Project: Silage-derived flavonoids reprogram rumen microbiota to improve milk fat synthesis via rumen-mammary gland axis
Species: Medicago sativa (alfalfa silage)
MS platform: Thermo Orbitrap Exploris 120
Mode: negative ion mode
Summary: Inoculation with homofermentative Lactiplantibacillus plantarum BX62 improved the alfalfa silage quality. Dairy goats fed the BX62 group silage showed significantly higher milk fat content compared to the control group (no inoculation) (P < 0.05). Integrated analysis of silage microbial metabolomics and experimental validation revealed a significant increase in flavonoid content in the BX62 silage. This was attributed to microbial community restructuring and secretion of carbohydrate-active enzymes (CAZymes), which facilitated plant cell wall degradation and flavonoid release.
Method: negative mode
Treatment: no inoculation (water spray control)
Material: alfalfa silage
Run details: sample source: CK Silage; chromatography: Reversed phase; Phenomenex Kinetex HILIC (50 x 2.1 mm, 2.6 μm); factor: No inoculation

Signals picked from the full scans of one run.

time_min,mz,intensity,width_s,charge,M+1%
2.94,242.1387,1.0e6,5,-,-
2.94,307.0844,4.2e6,6,1,11
2.94,1033.7078,2.8e6,3,2,173
2.94,325.1063,2.4e6,3,-,-
2.94,305.1593,1.4e6,8,-,-
2.94,707.1806,1.2e6,4,-,-
2.94,779.2512,1.2e6,3,-,-
2.94,403.1590,1.1e6,5,-,-
2.94,218.0811,1.0e6,4,-,-
2.95,377.1589,3.2e6,4,-,-
2.95,553.2056,1.2e6,4,-,-
2.95,301.1070,1.0e6,4,-,-
2.95,863.2589,1.0e6,3,-,-
2.96,337.0914,5.2e6,5,1,18
2.96,1018.2006,3.2e6,3,2,92
2.96,696.1586,3.1e6,3,2,102
2.96,626.2218,3.0e6,3,-,-
2.96,601.2288,3.0e6,6,1,38
2.96,371.2171,2.9e6,3,-,-
2.96,681.6552,1.2e6,4,-,-
2.96,403.1009,1.2e6,4,-,-
2.96,387.0917,6.8e6,4,1,18
2.96,247.1175,4.1e6,5,-,-
2.96,615.2071,3.0e6,6,1,42
2.96,415.1014,2.4e6,3,-,-
2.96,359.1116,1.8e6,3,-,-
2.96,275.1484,1.5e6,8,-,-
2.96,364.1417,1.5e6,4,-,-
2.96,535.2182,1.4e6,3,-,-
2.96,365.1813,1.2e6,3,-,-
2.96,386.1802,1.0e6,4,-,-
2.97,687.2756,4.2e6,3,1,44
2.97,639.1175,2.6e6,4,1,30
2.97,634.2853,2.3e6,2,1,34
2.97,681.2313,1.9e6,4,1,39
2.97,463.0867,1.9e6,3,-,-
2.97,435.1638,1.2e6,2,-,-
2.97,935.2805,1.0e6,3,-,-
2.97,543.1234,9.4e5,6,-,-
2.97,195.0290,3.6e6,3,-,-
2.97,681.1620,3.1e6,5,1,37
2.97,461.1067,2.9e6,3,1,21
2.97,1003.6972,2.9e6,5,-,-
2.97,374.1217,2.6e6,4,-,-
2.97,288.1440,2.3e6,4,-,-
2.97,373.1271,2.2e6,3,-,-
2.97,253.1063,2.1e6,14,-,-
2.97,597.1934,1.3e6,2,-,-
2.97,307.1030,1.3e6,9,-,-
2.97,299.0869,1.2e6,3,-,-
2.98,537.1230,4.8e6,4,1,35
2.98,263.1142,3.9e6,8,-,-
2.98,677.2439,3.6e6,3,1,30
2.98,359.1482,3.5e6,3,1,27
2.98,379.0648,2.4e6,3,-,-
2.98,427.1128,1.7e6,6,-,-
2.98,628.2368,1.5e6,4,-,-
2.98,507.1966,1.4e6,3,-,-
2.98,493.1152,1.3e6,4,-,-
2.98,554.2139,1.2e6,3,-,-
2.98,488.0944,1.2e6,5,-,-
2.98,340.5801,1.2e6,5,-,-
2.98,454.2068,1.2e6,3,-,-
2.98,299.0548,1.0e6,4,-,-
2.98,945.1910,1.0e6,3,2,88
2.98,347.1230,9.3e5,3,-,-
2.99,387.1069,7.3e6,3,1,21
2.99,276.0695,4.3e6,12,1,13
2.99,264.1262,4.1e6,3,-,-
2.99,888.1884,4.1e6,4,-,-
2.99,988.1906,3.3e6,3,2,81
2.99,540.1601,3.0e6,6,-,-
2.99,703.1334,2.7e6,4,1,31
2.99,516.2221,2.7e6,3,1,37
2.99,96.9596,2.4e6,49,-,-
2.99,269.0441,1.9e6,4,-,-
2.99,205.1223,1.5e6,3,-,-
2.99,305.0770,1.5e6,5,-,-
2.99,663.2191,1.4e6,3,1,38
2.99,389.0064,1.4e6,6,-,-
2.99,467.0602,1.2e6,3,-,-
2.99,248.0915,1.2e6,4,-,-
2.99,139.0756,1.0e6,2,-,-
2.99,310.1493,9.7e5,3,-,-
2.99,244.0816,9.4e5,8,-,-
2.99,257.0443,9.3e5,5,-,-
2.99,484.2534,7.4e6,3,1,24
2.99,201.1025,1.9e6,5,-,-
2.99,288.1803,1.8e6,4,-,-
2.99,512.1648,1.8e6,4,-,-
2.99,242.1025,1.7e6,4,-,-
2.99,487.1693,1.4e6,4,-,-
2.99,239.0548,1.2e6,6,-,-
2.99,215.0815,1.1e6,9,-,-
2.99,315.0987,1.0e6,2,-,-
3.00,537.2432,7.3e6,3,1,32
3.00,565.1554,6.3e6,4,1,29
3.00,596.1902,6.2e6,5,-,-
3.00,299.1598,5.3e6,3,1,13
3.00,340.0780,3.8e6,4,-,-
3.00,318.1365,2.1e6,3,-,-
3.00,527.2839,2.0e6,3,-,-
3.00,548.2265,1.9e6,4,-,-
3.00,597.1854,1.9e6,3,1,42
3.00,973.6877,1.3e6,2,-,-
3.00,361.1270,1.3e6,3,-,-
3.00,637.1743,1.2e6,6,-,-
3.00,179.1068,1.2e6,3,-,-
3.00,601.1526,1.2e6,3,-,-
3.00,209.0809,1.1e6,5,-,-
3.00,373.0909,1.1e6,8,-,-
3.00,177.0549,1.0e6,3,-,-
3.00,495.3151,9.4e5,4,-,-
3.00,261.0870,4.8e6,7,1,18
3.00,361.0547,4.6e6,3,-,-
3.00,253.0705,3.7e6,5,1,13
3.00,431.0964,3.6e6,3,1,19
3.00,329.0897,3.4e6,5,-,-
3.00,569.2014,3.1e6,3,1,52
3.00,178.9976,2.7e6,7,-,-
3.00,697.1959,2.5e6,4,1,39
3.00,283.1303,2.4e6,3,-,-
3.00,153.0082,2.2e6,8,-,-
3.00,231.0765,2.2e6,14,-,-
3.00,595.1660,2.1e6,4,-,-
3.00,174.0551,2.0e6,3,-,-
3.00,437.0497,1.9e6,4,-,-
3.00,535.1805,1.9e6,3,-,-
3.00,264.1067,1.5e6,7,-,-
3.00,445.2424,1.1e6,2,-,-
3.00,619.2947,9.6e5,3,-,-
3.00,523.2279,9.5e5,2,-,-
3.01,357.0961,4.3e6,5,-,-
3.01,346.1853,1.8e6,4,-,-
3.01,494.1547,1.6e6,3,-,-
3.01,277.0817,1.5e6,6,-,-
3.01,302.1593,1.2e6,3,-,-
3.01,452.2269,1.1e6,2,-,-
3.01,362.1260,1.1e6,4,-,-
3.01,313.0318,1.0e6,3,-,-
3.02,240.1230,4.4e6,3,-,-
3.02,364.1973,4.1e6,3,-,-
3.02,285.1339,2.8e6,4,-,-
3.02,985.2938,2.1e6,5,1,58
3.02,215.1277,1.7e6,5,-,-
3.02,793.3366,1.7e6,3,1,44
3.02,99.0083,1.4e6,6,-,-
3.02,465.1023,1.2e6,4,-,-
3.02,493.1470,1.1e6,3,-,-
3.02,119.0497,1.0e6,5,-,-
3.02,657.2372,1.0e6,3,-,-
3.02,443.1070,1.0e6,4,-,-
3.02,819.2319,5.3e6,4,1,46
3.02,199.0967,4.7e6,3,-,-
3.02,436.0809,2.5e6,4,2,44
3.02,563.2689,2.3e6,5,-,-
3.02,311.0571,2.2e6,3,-,-
3.02,221.0446,1.8e6,5,-,-
3.02,207.0652,1.5e6,3,-,-
3.02,433.1485,1.4e6,5,-,-
3.02,219.0918,1.3e6,3,-,-
3.02,178.0264,1.2e6,3,-,-
3.02,377.1807,1.2e6,6,-,-
3.02,643.2222,1.1e6,2,-,-
3.02,503.0998,1.1e6,6,-,-
3.02,379.1607,1.1e6,2,-,-
3.02,359.1235,1.0e6,2,-,-
3.02,291.1801,1.0e6,8,-,-
3.02,291.0610,9.7e5,13,-,-
3.03,245.1380,6.1e6,4,1,14
3.03,377.2164,4.7e6,5,1,20
3.03,492.1436,4.3e6,4,2,53
3.03,346.1313,4.0e6,3,1,24
3.03,303.0978,2.8e6,4,-,-
3.03,327.0859,1.8e6,6,-,-
3.03,283.1175,1.5e6,5,-,-
3.03,495.1148,1.5e6,4,-,-
3.03,539.2248,1.2e6,8,-,-
3.03,609.1442,1.1e6,4,-,-
3.03,489.1018,1.0e6,5,-,-
3.03,358.1002,9.7e5,5,-,-
3.04,331.0445,7.5e6,3,1,19
3.04,491.1749,5.8e6,4,1,25
3.04,331.2112,4.0e6,8,1,18
3.04,271.1902,2.8e6,3,-,-
3.04,186.1127,2.2e6,3,-,-
3.04,321.1180,1.9e6,9,-,-
3.04,783.3838,1.8e6,3,1,58
3.04,320.1523,1.6e6,3,-,-
3.04,401.1077,1.2e6,4,-,-
3.04,307.0916,1.2e6,3,-,-
3.04,303.1438,1.1e6,5,-,-
3.04,709.2702,1.1e6,4,-,-
3.04,187.0967,1.0e6,11,-,-
3.04,339.0857,9.9e5,3,-,-
3.04,419.1691,9.9e5,4,-,-
3.04,141.0159,9.8e5,15,-,-
3.04,625.2109,9.2e5,6,-,-
3.04,237.1120,4.4e6,5,1,14
3.04,266.1021,3.1e6,4,-,-
